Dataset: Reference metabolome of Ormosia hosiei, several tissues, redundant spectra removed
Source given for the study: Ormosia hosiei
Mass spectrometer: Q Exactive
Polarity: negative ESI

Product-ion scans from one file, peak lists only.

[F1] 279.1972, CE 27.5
59.013 18
71.013 4
71.049 5
209.154 7
217.196 4
221.155 35
223.169 4
235.171 10
261.186 37
279.197 100

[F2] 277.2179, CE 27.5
59.012 1
97.957 1
194.028 1
238.223 1
277.218 100

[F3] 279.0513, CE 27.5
59.013 4
71.013 24
115.003 36
119.049 37
133.014 100
163.040 38

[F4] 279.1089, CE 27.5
59.013 47
71.013 26
85.028 8
89.023 25
99.044 17
101.024 17
113.024 9
117.055 30
119.034 9
279.109 100

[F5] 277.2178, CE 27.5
59.013 3
69.396 2
275.202 1
277.218 100

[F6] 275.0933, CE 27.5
133.029 5
161.024 92
162.027 4
275.093 100

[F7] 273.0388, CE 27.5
78.958 100
96.969 17
110.984 24
241.012 6
273.039 90

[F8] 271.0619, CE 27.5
65.038 9
109.029 100
119.049 5
133.029 8
161.024 75
271.062 28

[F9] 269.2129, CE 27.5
77.092 1
117.034 1
151.003 1
241.217 3
269.213 100

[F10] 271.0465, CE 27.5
70.008 21
72.992 56
87.008 13
109.029 86
119.049 37
123.044 100
151.003 15
181.050 38
253.035 12
271.044 91

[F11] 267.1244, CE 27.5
57.033 4
59.013 100
71.013 6
87.008 6
113.024 5
223.134 55
249.061 5
267.125 9

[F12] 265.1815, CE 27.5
59.013 9
96.959 100
265.182 84

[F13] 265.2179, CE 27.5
50.081 1
59.013 1
71.101 1
92.055 1
96.959 1
265.218 100

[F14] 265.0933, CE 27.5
59.013 32
71.013 18
72.992 3
85.028 17
89.023 17
101.023 11
103.039 24
113.024 7
119.034 6
265.093 100

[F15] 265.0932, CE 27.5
59.013 51
71.013 25
85.028 27
89.023 23
101.023 16
103.039 36
113.024 11
117.055 4
119.034 10
265.093 100

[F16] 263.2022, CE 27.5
59.013 2
79.905 1
87.998 1
219.212 1
261.187 1
263.202 100

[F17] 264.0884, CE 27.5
70.029 21
71.013 6
91.054 5
96.992 6
114.019 100
117.034 7
129.018 6
134.060 25
146.045 5
232.062 14

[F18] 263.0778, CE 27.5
59.013 100

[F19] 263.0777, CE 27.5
59.013 100

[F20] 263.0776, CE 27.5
59.013 100

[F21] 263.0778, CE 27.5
59.013 100

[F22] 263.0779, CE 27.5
59.013 100

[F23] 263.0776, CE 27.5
59.013 100

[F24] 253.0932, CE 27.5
59.013 100
161.045 5
193.072 21

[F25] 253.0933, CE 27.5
59.013 100
161.045 6
193.072 27

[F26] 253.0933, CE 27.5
59.013 100
161.045 5
193.071 18

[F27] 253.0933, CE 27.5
59.013 100
161.045 6
193.072 33

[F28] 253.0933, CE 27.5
59.013 100
161.045 5
193.072 35

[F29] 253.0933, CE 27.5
59.013 100
161.045 7
193.071 20

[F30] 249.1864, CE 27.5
59.013 5
70.918 1
70.921 1
71.013 1
83.049 1
135.044 1
205.160 4
205.195 1
231.176 1
249.186 100

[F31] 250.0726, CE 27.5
71.013 6
88.039 67
114.019 5
115.003 13
132.030 100
135.044 5
250.072 25

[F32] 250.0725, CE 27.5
71.013 7
88.039 86
114.019 5
115.003 15
132.030 100
135.044 6
250.072 29

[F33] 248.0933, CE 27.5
102.055 4
119.049 100
128.035 6
135.044 9
145.029 5
248.093 11

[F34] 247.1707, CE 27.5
59.013 1
186.956 1
220.170 1
247.171 100

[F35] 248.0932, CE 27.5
102.055 4
119.049 100
120.053 5
128.035 5
145.029 4
248.093 7

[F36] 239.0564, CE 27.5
72.992 100
91.054 68
115.054 13
117.034 28
131.050 19
133.065 16
149.060 94
163.040 22
177.055 30
239.056 50

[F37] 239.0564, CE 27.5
59.013 10
72.992 74
91.054 50
115.054 8
117.034 13
131.049 10
149.060 91
163.040 21
177.055 23
239.056 100

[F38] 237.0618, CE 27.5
59.013 7
71.013 9
72.992 4
75.008 13
78.958 4
85.028 9
87.008 100
129.018 16
237.062 19

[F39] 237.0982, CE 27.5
59.013 74
71.013 100
73.028 37
83.013 19
85.028 50
89.023 16
101.024 96
113.024 42
161.045 41
237.098 31

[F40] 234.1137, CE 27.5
119.049 100
120.053 5
234.114 36

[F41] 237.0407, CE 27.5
71.013 21
115.003 9
121.029 100
122.032 5

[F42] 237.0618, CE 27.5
59.013 12
71.012 9
72.992 8
75.008 10
85.029 8
87.008 100
89.023 6
129.019 22
133.013 4
237.062 27

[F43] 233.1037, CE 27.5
59.013 19
74.990 5
93.034 5
134.993 6
149.009 58
150.008 4
173.045 5
217.072 84
218.074 9
233.104 100

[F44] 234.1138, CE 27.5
59.013 4
119.049 100
120.053 6
234.114 39

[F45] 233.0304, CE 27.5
57.033 10
59.013 100
71.013 31
83.013 6
85.028 7
93.034 11
99.008 11
111.008 15
129.019 24
173.045 16

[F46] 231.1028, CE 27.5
132.057 68
133.061 4
164.047 44
187.113 100
188.116 10
231.103 83

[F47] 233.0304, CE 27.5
57.033 7
59.013 100
71.013 29
83.013 7
85.028 8
93.034 12
99.008 10
111.008 13
129.019 18
173.045 15

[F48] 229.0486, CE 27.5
71.013 29
99.008 28
108.045 30
111.008 42
112.987 99
114.001 76
129.019 27
142.033 100
173.009 27
186.023 43

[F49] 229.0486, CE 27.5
71.013 29
99.008 28
108.045 30
111.008 42
112.987 99
114.001 76
129.019 27
142.033 100
173.009 27
186.023 43

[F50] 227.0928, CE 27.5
72.992 100
75.008 5
88.040 5
152.084 4
165.092 4
227.093 45

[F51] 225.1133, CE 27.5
59.013 100
225.113 38

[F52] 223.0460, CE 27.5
59.013 90
71.013 22
72.992 20
85.028 100
111.008 47
129.019 47
193.014 35
205.035 68
208.037 43
223.045 94

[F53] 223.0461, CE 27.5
71.013 18
72.992 15
84.021 17
85.028 76
111.008 30
125.024 14
129.019 34
147.029 15
205.035 57
223.046 100

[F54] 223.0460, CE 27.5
57.033 18
59.013 29
71.013 23
85.028 100
101.024 20
111.008 47
125.024 20
129.019 47
205.035 56
223.046 87

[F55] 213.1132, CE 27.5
89.002 7
139.112 4
151.112 100
152.116 8
176.983 20
194.993 21

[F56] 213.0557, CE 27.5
93.034 100
94.037 5
169.065 10
213.056 19

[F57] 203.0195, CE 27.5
59.013 15
69.033 47
71.013 37
72.992 11
87.008 15
97.029 64
115.003 12
141.019 17
186.077 12
203.019 100

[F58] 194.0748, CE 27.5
59.013 27
71.013 31
73.028 28
85.028 28
86.032 26
100.011 25
101.024 38
102.027 39
162.048 100
194.075 96

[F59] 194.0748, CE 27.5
59.013 46
71.013 45
73.028 36
75.008 47
85.028 37
87.008 38
101.023 40
102.027 42
162.048 100
194.075 84

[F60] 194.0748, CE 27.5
59.013 56
71.013 42
73.028 38
85.028 35
86.032 42
87.008 34
101.023 42
102.027 45
162.048 100
194.075 82
